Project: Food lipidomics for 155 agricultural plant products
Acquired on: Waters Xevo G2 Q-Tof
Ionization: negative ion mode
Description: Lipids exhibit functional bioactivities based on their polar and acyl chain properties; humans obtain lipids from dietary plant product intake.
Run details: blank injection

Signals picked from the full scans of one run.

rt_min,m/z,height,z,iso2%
5.12,144.883,4.0e2,-,-
5.12,649.573,2.7e2,-,-
5.12,769.440,1.9e2,-,-
5.12,695.464,4.1e2,-,-
5.12,194.928,1.9e2,-,-
5.13,297.870,2.5e2,-,-
5.13,134.863,3.2e2,-,-
5.13,693.457,2.8e2,-,-
5.13,181.937,1.1e2,-,-
5.14,628.570,1.7e2,-,-
5.14,696.453,1.2e2,-,-
5.14,255.820,3.1e2,-,-
5.14,648.576,2.7e2,-,-
5.15,187.861,3.8e2,-,-
5.16,130.041,2.8e2,-,-
5.16,146.964,1.6e2,-,-
5.16,141.865,1.8e2,-,-
5.16,107.024,1.5e2,-,-
5.17,257.820,4.5e2,-,-
5.17,318.724,1.6e2,-,-
5.18,143.865,1.5e2,-,-
5.18,299.871,1.1e2,-,-
5.18,695.468,4.4e2,-,-
5.19,142.875,2.8e2,-,-
5.19,123.056,2.5e2,-,-
5.19,324.712,2.0e2,-,-
5.20,164.830,2.2e2,-,-
5.20,938.534,2.1e2,-,-
5.20,318.715,2.4e2,-,-
5.20,670.455,2.3e2,-,-
5.20,174.952,1.5e2,-,-
5.20,186.857,1.5e2,-,-
5.21,132.868,1.6e2,-,-
5.21,238.878,1.8e2,-,-
5.21,696.469,2.0e2,-,-
5.21,169.875,1.4e2,-,-
5.22,189.856,1.9e2,-,-
5.22,255.824,4.7e2,-,-
5.23,257.818,4.6e2,-,-
5.23,148.049,1.9e2,-,-
